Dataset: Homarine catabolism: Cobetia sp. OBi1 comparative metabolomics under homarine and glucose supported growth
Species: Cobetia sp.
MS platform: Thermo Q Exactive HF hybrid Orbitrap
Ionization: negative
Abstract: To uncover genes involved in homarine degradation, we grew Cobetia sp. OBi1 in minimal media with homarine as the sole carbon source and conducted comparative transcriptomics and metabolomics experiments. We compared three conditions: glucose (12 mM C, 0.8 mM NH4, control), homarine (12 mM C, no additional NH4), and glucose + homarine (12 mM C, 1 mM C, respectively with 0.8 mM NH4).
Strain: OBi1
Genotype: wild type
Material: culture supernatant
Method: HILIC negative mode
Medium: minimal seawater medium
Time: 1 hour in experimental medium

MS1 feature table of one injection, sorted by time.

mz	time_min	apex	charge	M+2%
155.988	3.05	5.0e5	-	-
401.963	3.05	3.0e5	-	-
128.054	3.05	9.7e4	-	-
166.050	3.06	9.3e4	-	-
230.002	3.08	2.3e5	-	-
230.996	3.08	1.2e5	-	-
227.202	3.09	3.0e5	-	-
171.983	3.09	1.4e5	-	-
479.940	3.09	1.2e5	-	-
61.036	3.09	1.0e5	-	-
238.089	3.09	8.5e4	-	-
337.331	3.11	1.2e5	-	-
61.017	3.13	1.4e5	-	-
146.024	3.13	1.3e5	-	-
167.057	3.13	1.1e5	-	-
96.056	3.14	5.2e5	-	-
97.040	3.14	4.6e5	-	-
107.024	3.14	4.6e5	-	-
175.062	3.14	4.4e5	-	-
67.029	3.14	4.3e5	-	-
65.997	3.14	3.2e5	-	-
117.019	3.14	2.2e5	-	-
188.093	3.14	1.5e5	-	-
239.094	3.14	6.8e4	-	-
158.016	3.14	5.8e4	-	-
128.034	3.16	9.0e4	-	-
149.060	3.16	6.7e4	-	-
156.996	3.17	6.3e4	-	-
114.935	3.20	1.2e5	-	-
87.008	3.22	1.3e5	-	-
164.035	3.22	1.0e5	-	-
61.001	3.23	2.8e5	-	-
61.027	3.23	7.8e4	-	-
243.992	3.23	7.2e4	-	-
340.204	3.25	6.5e4	-	-
87.019	3.26	1.0e5	-	-
88.039	3.26	8.4e4	-	-
117.091	3.26	6.9e4	-	-
242.013	3.28	2.6e5	-	-
114.935	3.28	1.3e5	-	-
117.928	3.28	1.1e5	-	-
310.903	3.28	7.6e4	-	-
275.048	3.28	6.6e4	-	-
71.013	3.29	8.0e4	-	-
181.991	3.29	5.8e4	-	-
151.039	3.31	7.7e4	-	-
248.582	3.31	7.5e4	-	-
141.000	3.33	2.9e5	-	-
208.934	3.33	9.1e4	-	-
100.003	3.33	8.3e4	-	-
101.023	3.34	9.2e4	-	-
169.098	3.34	8.4e4	-	-
129.055	3.36	6.0e4	-	-
489.035	3.37	8.5e4	-	-
232.925	3.39	1.3e5	-	-
239.095	3.39	9.3e4	-	-
139.998	3.39	8.8e4	-	-
93.017	3.39	7.1e4	-	-
163.062	3.40	2.1e5	-	-
150.067	3.40	1.8e5	-	-
136.948	3.40	1.7e5	-	-
171.067	3.40	1.5e5	-	-
256.029	3.40	1.4e5	-	-
211.280	3.40	1.3e5	-	-
89.023	3.40	1.2e5	-	-
65.997	3.40	9.8e4	-	-
174.954	3.40	9.5e4	-	-
97.040	3.40	8.8e4	-	-
187.061	3.40	8.0e4	-	-
238.089	3.40	7.4e4	-	-
96.056	3.40	7.4e4	-	-
149.060	3.42	8.3e4	-	-
238.128	3.42	6.7e4	-	-
188.093	3.42	6.4e4	-	-
141.000	3.43	2.8e5	-	-
337.907	3.43	8.2e4	-	-
108.995	3.43	8.2e4	-	-
448.180	3.43	7.8e4	-	-
88.003	3.45	1.1e5	-	-
272.884	3.45	8.7e4	-	-
171.102	3.45	7.6e4	-	-
258.921	3.45	6.8e4	-	-
117.018	3.46	1.1e5	-	-
168.066	3.46	9.2e4	-	-
166.050	3.48	8.3e4	-	-
169.098	3.49	1.2e5	-	-
95.975	3.51	1.3e5	-	-
253.087	3.51	7.3e4	-	-
497.173	3.52	1.1e5	-	-
115.003	3.52	9.2e4	-	-
265.158	3.52	6.9e4	-	-
200.997	3.54	6.0e4	-	-
265.896	3.56	5.8e4	-	-
239.140	3.57	1.0e5	-	-
114.935	3.57	1.0e5	-	-
168.050	3.57	9.9e4	-	-
340.204	3.57	8.9e4	-	-
474.287	3.57	7.4e4	-	-
121.051	3.59	4.0e5	-	-
130.040	3.59	4.0e5	-	-
118.040	3.59	3.9e5	-	-
120.056	3.59	3.8e5	-	-
148.051	3.59	3.2e5	-	-
131.035	3.59	3.2e5	-	-
86.024	3.59	3.1e5	-	-
163.062	3.59	3.1e5	-	-
171.067	3.59	2.6e5	-	-
157.051	3.59	2.2e5	-	-
159.067	3.59	2.2e5	-	-
122.035	3.59	2.0e5	-	-
177.078	3.59	1.5e5	-	-
96.008	3.59	1.2e5	-	-
214.018	3.59	1.2e5	-	-
175.062	3.59	1.1e5	-	-
125.035	3.59	9.0e4	-	-
129.055	3.59	8.0e4	-	-
248.080	3.60	2.8e5	2	-
154.087	3.60	1.8e5	-	-
164.035	3.60	1.0e5	-	-
194.939	3.60	8.4e4	-	-
283.630	3.60	7.2e4	-	-
65.013	3.62	5.0e5	-	-
92.024	3.62	4.7e5	-	-
145.051	3.62	4.4e5	-	-
68.013	3.62	3.6e5	-	-
123.055	3.62	3.4e5	-	-
139.937	3.62	3.2e5	-	-
136.051	3.62	3.1e5	-	-
105.045	3.62	3.1e5	-	-
65.997	3.62	2.1e5	-	-
110.035	3.62	2.0e5	-	-
113.035	3.62	1.9e5	-	-
99.019	3.62	1.9e5	-	-
186.078	3.62	1.9e5	-	-
219.992	3.62	1.5e5	-	-
205.007	3.62	1.2e5	-	-
74.024	3.62	1.1e5	-	-
137.035	3.62	8.7e4	-	-
117.091	3.62	6.7e4	-	-
208.934	3.63	7.4e4	-	-
126.904	3.65	7.7e4	-	-
258.921	3.65	6.8e4	-	-
313.931	3.72	1.6e5	-	-
61.017	3.72	1.2e5	-	-
139.937	3.74	4.2e5	-	-
229.018	3.74	2.7e5	-	-
235.954	3.75	5.1e5	-	-
215.997	3.77	2.5e5	-	-
239.095	3.77	9.0e4	-	-
253.087	3.77	7.1e4	-	-
117.055	3.82	1.3e5	-	-
61.861	3.82	1.3e5	-	-
178.081	3.83	1.8e5	-	-
123.055	3.85	3.0e5	-	-
110.035	3.85	2.4e5	-	-
66.009	3.85	2.2e5	-	-
61.998	3.85	1.9e5	-	-
326.188	3.85	1.6e5	-	-
97.040	3.85	1.5e5	-	-
336.899	3.85	1.1e5	-	-
120.056	3.86	5.2e5	-	-
130.040	3.86	4.0e5	-	-
109.941	3.86	3.7e5	-	-
157.051	3.86	3.2e5	-	-
175.062	3.86	3.0e5	-	-
118.040	3.86	3.0e5	-	-
122.035	3.86	2.3e5	-	-
138.066	3.86	2.1e5	-	-
116.029	3.86	1.5e5	-	-
111.936	3.86	1.4e5	-	-
123.984	3.86	1.1e5	-	-
180.093	3.88	3.3e5	-	-
61.978	3.91	4.3e5	-	-
112.998	3.92	2.0e5	-	-
215.010	3.92	1.8e5	-	-
61.861	3.94	3.5e5	-	-
141.001	3.94	3.2e5	-	-
138.940	3.94	1.6e5	-	-
191.009	3.95	2.5e5	-	-
227.193	4.00	2.5e5	-	-
62.023	4.04	2.6e5	-	-
61.961	4.06	2.3e5	-	-
62.023	4.12	3.1e5	-	-
124.006	4.14	1.8e5	-	-
62.032	4.15	3.7e5	-	-
115.920	4.18	2.3e5	-	-
322.070	4.21	4.2e5	-	-
209.949	4.24	3.3e5	-	-
122.024	4.26	2.5e5	-	-
227.190	4.27	4.0e5	-	-
199.007	4.27	2.6e5	-	-
473.284	4.35	2.6e5	-	-
249.977	4.38	4.8e5	-	-
248.894	4.39	4.1e5	-	-
62.023	4.39	4.1e5	-	-
123.986	4.39	2.1e5	-	-
61.942	4.41	5.0e5	-	-
61.951	4.41	3.4e5	-	-
122.024	4.45	2.5e5	-	-
227.186	4.47	4.8e5	-	-
